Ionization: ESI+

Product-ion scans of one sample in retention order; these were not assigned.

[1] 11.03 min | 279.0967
121.0237/75
136.9522/100
148.9931/89
149.0255/436
153.0723/69
153.9586/75
154.0748/63
158.9721/61
162.9798/49
173.0520/94
176.9843/172
183.0333/63
196.0025/177
197.0079/57
197.0487/59
201.0442/68
219.0545/90
220.0601/152
221.0060/69
238.0589/81
255.9297/65
279.0927/1000

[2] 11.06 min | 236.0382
92.0478/544
94.9027/277
106.9612/277
108.9605/268
110.8656/268
133.0905/259
135.9454/268
136.9533/482
138.0382/250
146.0542/259
149.0611/250
150.9717/268
152.9986/241
164.0486/241
175.1070/277
176.9870/1000
182.9845/330
193.0243/554
197.0057/259
207.0575/428
226.9926/259
234.2175/357

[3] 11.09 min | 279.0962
95.0065/64
133.0189/61
136.9547/75
149.0226/470
153.9564/70
167.0444/42
171.0249/48
171.0372/107
172.0396/58
174.0514/69
176.9835/219
177.9793/78
179.0026/135
194.9954/64
201.0499/79
202.0133/53
203.0025/85
219.0581/280
220.0580/56
239.1253/53
255.9397/58
279.0945/1000

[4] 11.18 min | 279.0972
100.9649/49
121.0281/130
133.0216/52
148.9882/70
149.0244/440
149.9892/53
150.0277/110
153.9563/79
167.0327/74
176.9870/238
177.9848/108
183.0322/73
196.0036/67
197.0039/114
203.0093/71
219.0317/57
219.0574/282
220.0627/73
221.0151/74
223.0257/87
236.0408/75
279.0944/1000

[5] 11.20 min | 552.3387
86.0942/108
104.1078/184
111.0849/70
118.0828/68
178.1342/76
184.0736/1000
184.0937/104
185.0237/70
201.0181/66
229.1519/64
237.1716/70
239.1679/74
243.9167/87
266.0685/85
364.7876/74
385.7698/66
395.8167/76
406.0483/66
495.0674/66
508.8396/95
509.7734/102
534.3188/91

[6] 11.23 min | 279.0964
86.0778/183
126.1080/161
148.9897/385
149.0255/812
149.0286/830
153.9584/367
154.0786/367
157.8132/165
160.9906/156
173.0508/367
173.1194/183
176.9828/803
177.0045/408
183.0356/491
194.9967/298
197.0204/252
201.0473/280
219.0563/1000
219.0696/248
222.9629/170
249.9255/179
255.9022/161

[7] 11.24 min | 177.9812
91.0547/197
93.0655/118
102.0445/197
119.0496/189
120.0371/173
123.0275/205
131.1322/189
132.9929/693
133.0623/189
134.9833/150
136.8967/94
136.9863/283
137.0412/1000
139.0274/291
150.9980/189
154.9665/244
156.0470/189
166.8427/142
167.0919/102
169.0368/157
169.9097/157

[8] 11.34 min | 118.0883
90.8897/65
96.0320/96
103.0630/56
105.0572/34
105.1356/34
106.9422/79
111.9854/42
118.0864/1000

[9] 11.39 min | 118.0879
84.9354/96
84.9467/59
89.0399/113
96.0065/134
105.0399/134
113.9721/146
114.9515/142
118.0881/1000

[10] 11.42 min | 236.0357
89.9624/254
90.9481/222
125.0025/1000
125.0171/254
137.0615/325
149.9727/230
149.9959/365
150.9885/357
165.9698/246
172.0013/278
175.0179/222
176.9818/548
179.0815/262
180.0107/238
193.0265/428
194.9989/659
195.9960/532
198.9097/230
212.9383/294
213.0433/238
220.0626/262
230.0681/333

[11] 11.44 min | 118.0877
94.9415/51
97.0081/69
113.9623/62
118.0870/1000

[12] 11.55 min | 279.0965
89.9638/42
136.9509/60
148.9893/91
149.0233/318
151.1090/41
167.9717/42
173.0476/126
176.9843/198
177.9696/56
177.9847/85
180.0107/41
180.9814/73
194.9952/97
208.9961/55
219.0690/100
220.0636/64
224.9170/62
238.0224/42
242.0744/42
243.8856/41
257.0348/44
279.0938/1000

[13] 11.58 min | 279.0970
95.0057/115
108.9583/112
137.0400/79
148.9807/117
149.0223/863
150.0266/93
155.0885/79
158.9762/167
162.9713/108
167.0009/104
167.0314/104
170.0294/88
171.0470/84
173.0477/128
176.9850/414
177.0032/167
177.9861/203
201.0500/238
205.0108/154
219.0580/854
223.0338/86
279.0931/1000

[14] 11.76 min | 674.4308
102.0909/190
127.0339/331
175.0766/196
177.1080/184
185.0954/417
220.1193/215
230.0914/184
231.0956/221
250.8654/215
282.8556/178
315.8040/196
320.8102/190
351.8869/203
377.8170/282
382.8139/178
392.2098/190
408.9996/227
448.1441/184
535.1507/190
610.0247/196
622.8217/209
674.4313/1000

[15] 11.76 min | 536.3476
84.9594/293
104.1084/1000
181.0997/354
184.0727/914
186.0684/276
193.1678/267
194.8736/267
236.0225/276
255.1558/276
296.8660/267
338.2745/310
364.9733/354
416.2324/302
422.8264/336
426.4225/328
430.0053/284
474.8248/302
479.9054/388
482.9283/276
488.3936/354
507.8951/310
518.3263/1000

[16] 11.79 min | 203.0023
84.9602/1000
84.9792/165
105.0462/176
107.9529/148
116.9792/170
119.9600/170
119.9768/159
120.9833/148
130.9779/153
132.9651/369
132.9734/273
134.9869/193
135.9990/148
136.9547/284
148.0908/165
148.9639/165
148.9762/330
148.9901/148
151.9721/153
152.9796/176
153.9658/170
166.9831/199

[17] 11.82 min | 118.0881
113.9705/75
115.9631/109
118.0863/1000

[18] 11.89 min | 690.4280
87.0456/33
118.0881/44
168.0612/25
183.0847/210
183.0974/68
183.1079/52
184.0887/95
184.1059/30
185.0790/24
201.0946/1000
201.1197/81
201.1340/39
202.0991/160
203.0913/43
246.0883/35
247.0876/29
628.3977/36
628.4220/37
629.4158/23
646.4211/98
646.4421/50
647.4263/54

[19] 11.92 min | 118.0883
74.8811/12
76.9350/59
87.0063/65
90.9481/95
94.0472/14
97.0247/20
102.9496/42
104.9066/69
109.0404/79
112.9562/63
114.0450/154
118.0865/1000

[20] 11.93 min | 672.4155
118.0841/65
143.0263/158
199.1157/66
232.9283/44
319.1274/61
427.2007/56
471.2639/75
479.7243/45
589.0444/56
609.2461/65
610.3441/49
610.4006/150
610.4232/81
611.4188/59
628.4136/652
628.4965/51
629.4190/360
629.4677/45
630.4174/95
632.5555/46
636.3652/45
672.4080/1000

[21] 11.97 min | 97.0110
70.0727/1000

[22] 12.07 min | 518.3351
91.0532/98
140.0110/98
184.0707/357
243.2105/160
251.1197/120
260.0550/145
261.2232/225
286.8577/98
286.8914/102
310.9478/114
317.2404/169
335.0052/108
335.2614/1000
336.2678/197
362.8429/114
415.2292/326
421.1314/102
432.0362/98
452.8799/132
459.5287/126
472.9819/98
502.2529/129

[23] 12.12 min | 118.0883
73.9369/29
82.0734/17
86.0977/53
118.0866/1000

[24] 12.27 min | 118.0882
86.0962/86
87.9900/15
102.9418/99
104.9834/28
114.0522/75
115.9648/24
118.0861/1000

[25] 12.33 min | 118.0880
90.9466/53
116.0175/43
118.0864/1000

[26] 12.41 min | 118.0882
89.8985/43
89.9435/109
91.0532/102
96.0230/43
101.9393/99
108.9573/66
112.0518/36
114.0424/125
118.0873/1000

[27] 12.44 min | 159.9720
102.0909/333
111.9659/261
115.9615/234
116.9733/396
117.9614/252
119.8711/144
119.9449/162
119.9617/297
120.0522/216
121.0759/207
122.0227/243
130.9779/225
132.9669/171
134.0087/207
134.9975/189
137.9680/270
141.9559/270
148.9642/1000
149.0125/162
149.9858/261
152.0230/297
153.9848/171

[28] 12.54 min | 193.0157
89.0312/62
89.0389/154
90.0449/105
95.0508/101
96.9372/62
103.0521/60
105.0494/119
105.0700/385
107.0488/486
109.0333/80
118.0661/80
133.0565/121
133.0672/454
133.0915/74
135.0437/1000
136.0454/98
152.0570/64
153.0554/57
165.0227/158
167.9478/60
176.0888/59
193.0118/239

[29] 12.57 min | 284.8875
74.9380/286
108.0882/268
116.9825/330
133.0834/357
152.0023/295
156.9980/447
205.8860/295
206.8901/509
210.9148/447
213.0544/286
218.9172/277
219.9785/357
222.9373/544
225.1466/277
235.9190/339
238.8484/286
240.9563/312
244.9051/295
255.9168/277
256.8870/1000
259.8969/402
281.8755/357

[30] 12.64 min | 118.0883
74.8347/44
96.4811/40
102.9527/95
116.5326/127
118.0873/1000

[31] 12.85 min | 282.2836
95.0504/274
107.0609/290
121.1028/282
125.0958/242
133.0216/266
137.0633/258
149.0255/427
159.0792/306
164.0584/298
174.0754/242
203.9392/242
208.9053/242
219.0656/371
219.1324/242
242.8801/274
247.1092/298
247.8847/274
252.2832/314
259.8929/419
261.9296/266
279.9025/452
282.2843/1000

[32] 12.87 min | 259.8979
86.9677/160
91.0532/142
93.0669/146
131.9661/164
145.9822/279
152.0174/160
153.9715/151
159.9720/164
163.9937/155
165.0698/142
171.9812/142
176.9839/1000
190.9624/256
194.0325/151
228.8993/164
235.9731/151
237.8723/173
240.9491/146
247.0515/164
249.8967/215
251.9133/265
253.8992/210

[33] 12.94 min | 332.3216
95.0833/514
138.9895/446
210.9182/608
212.9182/500
217.9003/622
219.8817/486
220.0035/432
228.8901/446
244.8896/581
269.9856/459
277.2202/716
279.9076/486
284.2837/757
284.8958/446
285.7284/500
286.8847/892
287.8775/527
288.8707/662
290.8932/486
297.2957/649
314.3033/1000
326.8929/446

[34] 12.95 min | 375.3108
109.1044/642
135.0794/623
136.0758/585
179.0937/717
205.0984/887
207.9727/623
210.0708/830
220.1443/623
231.0839/661
232.9236/623
237.1623/698
250.1579/736
250.1734/830
270.2624/698
279.8718/604
310.8290/679
312.9355/1000
313.8835/793
327.9316/661
344.9263/661
357.9286/642
359.8950/736

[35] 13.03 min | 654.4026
121.1062/59
143.0289/249
171.0799/75
275.0753/66
293.6857/53
533.3348/94
533.3444/96
534.3233/68
551.3242/68
563.3656/74
590.3658/56
592.3971/196
592.5183/72
593.4030/131
610.4044/1000
610.4588/84
610.5978/69
611.4108/345
611.8386/58
612.3972/75
648.4084/55
654.3953/128

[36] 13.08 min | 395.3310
84.9594/257
195.1237/202
203.0024/208
204.9964/197
211.1483/273
236.8935/197
255.9070/197
288.0490/273
291.9631/262
300.2807/328
320.9583/213
332.2935/355
343.8524/202
347.8965/273
349.8904/361
351.8560/208
364.1971/202
367.1954/208
369.1942/306
377.3228/312
377.3612/246
395.3320/1000

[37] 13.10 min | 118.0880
76.9336/60
101.9362/108
105.0132/34
105.0948/28
114.9433/28
115.9631/71
116.0555/82
118.0864/1000

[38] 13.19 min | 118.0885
70.0510/20
91.0517/99
96.0320/112
101.9656/143
113.9803/75
118.0867/1000

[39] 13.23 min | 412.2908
155.0100/291
178.1281/135
184.0742/275
185.0789/275
199.0327/135
227.1540/143
235.8979/188
256.9292/135
295.2050/148
296.3255/143
314.3059/1000
315.3226/172
319.9087/135
355.1566/135
359.8775/135
366.9925/135
375.3121/164
381.8969/205
393.9246/156
394.1677/135
403.8395/135
410.2310/221

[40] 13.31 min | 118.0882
76.9309/117
86.0969/238
105.0054/51
105.0399/86
110.9881/105
114.9646/94
115.9664/113
118.0864/1000

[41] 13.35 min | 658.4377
118.0848/54
143.0292/82
184.0891/216
193.0160/36
201.0917/117
202.1007/408
202.1319/61
204.0937/42
204.0985/65
204.1015/40
246.0916/1000
246.1143/80
247.0959/140
248.0842/82
305.1418/73
323.1541/112
375.7363/31
377.3062/37
596.4227/32
596.4470/51
614.4315/83
658.4316/311

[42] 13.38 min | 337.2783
109.0276/189
118.0628/163
148.9620/179
165.0181/582
171.1370/260
172.9824/163
193.0125/857
193.0273/219
210.9281/163
211.0240/219
215.0388/168
221.8979/301
237.8781/311
252.8721/189
260.8851/168
261.8676/179
268.9384/194
281.0111/230
288.8790/214
302.9554/179
305.1389/1000
323.1632/271

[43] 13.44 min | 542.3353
86.1019/102
146.9814/394
178.1138/119
188.0091/122
199.1083/102
199.1432/134
256.9360/116
335.9641/98
337.2645/188
337.2785/149
360.1796/137
402.9540/113
419.1357/128
476.1332/116
478.7345/173
482.0909/110
483.2459/1000
484.2497/206
497.7788/167
499.9413/140
515.3639/128
521.0861/102

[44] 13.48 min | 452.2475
79.0902/105
118.0845/105
125.0033/206
174.9875/108
184.0740/1000
188.1666/99
189.1548/102
190.0802/102
199.1364/288
223.9194/99
279.9128/108
283.6929/102
304.8181/145
320.8211/99
337.2708/145
350.7620/128
391.8369/105
424.8445/128
430.7802/102
430.9216/116
432.2808/256
433.2747/163

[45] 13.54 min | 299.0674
84.9594/193
148.9882/205
166.9613/211
172.1117/181
216.2617/175
225.9020/216
226.9072/216
230.8978/193
234.0894/175
238.9454/187
239.1652/409
240.1609/175
248.8776/269
251.9105/1000
253.9084/251
259.8945/187
264.0770/187
265.2176/216
269.9596/263
271.9360/181
275.9901/234
277.9211/181

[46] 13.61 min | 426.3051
93.0654/33
101.0848/34
157.0343/60
168.0292/32
215.2015/66
231.9994/32
247.0322/34
275.2302/41
310.3121/120
311.3034/57
327.9149/32
328.3216/1000
328.3433/190
328.3991/53
329.3244/232
347.0476/35
361.8288/45
364.8109/33
379.8197/40
383.1553/35
390.8065/49
426.3008/259

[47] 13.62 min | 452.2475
86.0948/46
97.1000/68
156.0451/42
174.0350/45
180.0106/44
184.0743/309
186.0767/44
198.8686/49
199.1655/91
231.9691/46
255.9364/51
313.2739/1000
313.3089/55
320.0922/45
337.2796/156
360.9703/42
381.7942/63
399.7828/42
401.4405/45
406.8208/51
432.7778/66
452.2431/330

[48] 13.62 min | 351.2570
103.0742/291
103.0847/282
121.0877/299
165.1150/316
167.9518/470
185.0757/273
209.8844/333
214.9854/419
219.8770/385
238.8981/282
251.9168/427
261.0582/282
277.2299/282
277.8727/273
284.8849/487
284.8966/453
286.8903/1000
288.8862/316
294.8831/273
301.9172/316
305.8614/308
344.8893/282

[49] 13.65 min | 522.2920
95.0854/42
104.1076/38
184.0731/153
260.0521/27
337.2760/1000
337.3452/26
338.2790/265
339.2799/25
350.2724/30
520.3372/84
520.3464/75

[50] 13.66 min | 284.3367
104.0709/93
116.9737/161
148.9580/266
210.9266/156
221.8944/105
230.8862/116
230.8968/130
233.8895/221
233.9018/269
246.9074/357
251.9110/1000
252.9127/139
252.9324/142
253.8990/133
254.8877/297
256.8925/473
259.8951/201
261.9276/176
263.8928/170
269.9175/340
277.9160/130
279.9044/717

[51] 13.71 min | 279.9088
111.0429/103
115.0713/115
121.0280/126
148.9583/98
149.0235/391
149.0461/95
164.9754/112
165.9797/101
173.0468/158
173.0569/92
173.9603/103
208.0941/101
210.9103/109
219.0573/1000
220.0583/224
221.0720/101
225.9144/98
228.8900/109
230.9071/112
236.9971/184
254.8927/124
263.9875/98

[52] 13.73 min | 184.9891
102.9573/184
104.9529/111
114.9564/187
114.9646/108
115.9626/175
116.9535/181
116.9745/1000
117.9788/581
118.9690/311
118.9805/162
119.9730/362
131.9732/105
132.9685/721
133.9731/686
134.9682/200
135.0526/181
139.9871/200
144.9993/152
148.9607/968
171.9731/111
174.0249/108
179.9811/270

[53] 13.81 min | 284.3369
224.8806/145
228.8976/463
233.8991/337
238.8817/255
238.9096/145
240.8771/142
246.9235/140
249.9161/244
251.9079/499
253.8985/173
256.8871/674
256.9059/153
256.9182/148
258.8807/288
258.9059/257
260.8802/142
261.8939/499
263.8871/181
267.9078/140
269.9223/477
279.9098/1000
281.8982/348

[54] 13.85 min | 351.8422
101.0602/282
133.9750/248
165.0796/273
212.9315/265
221.8784/282
221.8967/273
224.8802/256
228.8738/547
235.9002/376
245.2693/256
246.9047/248
250.9066/299
259.9019/308
269.9202/273
275.9140/376
286.8836/786
288.8776/1000
306.8552/393
306.9198/291
308.8990/325
335.1418/342
347.8865/299

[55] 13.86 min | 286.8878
78.9318/206
116.9704/534
133.9729/387
228.8938/300
233.8940/427
246.9042/328
248.9101/213
251.9129/743
253.9044/518
253.9269/304
254.9035/320
256.8889/549
258.8910/273
261.8926/292
261.9192/221
263.8916/229
269.9152/269
271.9144/217
279.9081/743
283.8837/209
283.8956/209
285.3353/1000

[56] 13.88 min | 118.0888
72.9294/14
86.0948/55
89.9537/36
92.9532/62
103.0568/74
104.0210/76
115.9631/74
118.0862/1000

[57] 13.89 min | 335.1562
99.0451/178
128.1187/199
133.9759/257
167.0207/178
167.8920/215
169.8829/278
181.9733/194
196.9919/209
218.8832/188
219.8787/393
220.9157/272
232.8941/288
250.1869/230
257.9048/257
271.1212/194
286.8859/654
288.8810/1000
289.8802/681
290.8644/188
290.9054/267
306.9542/267
314.9490/230

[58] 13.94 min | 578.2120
165.0212/56
167.0341/54
201.9444/64
205.0545/45
228.9416/117
241.9713/69
246.9538/44
270.9457/43
292.1704/74
293.0103/45
293.9762/53
294.0013/59
308.9763/43
322.0131/116
471.1606/82
471.1864/43
473.1583/1000
473.1954/123
473.2121/66
474.1649/372
475.1635/318
476.1516/111

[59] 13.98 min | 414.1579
98.9841/103
118.0885/128
130.0510/81
155.0136/247
191.0587/83
196.1330/103
209.8968/117
219.1017/119
229.1434/1000
238.9156/124
242.1685/137
309.1144/319
310.1157/133
312.8788/88
319.8236/121
330.9101/88
362.8064/110
367.8082/81
369.8069/117
370.8177/81
373.9197/151
375.8307/130

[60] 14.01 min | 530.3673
104.0470/31
118.0855/35
121.0760/438
130.0457/24
186.0958/30
186.1054/33
187.0874/60
187.1004/27
232.1089/312
233.0903/34
233.1219/20
250.1183/1000
251.1229/126
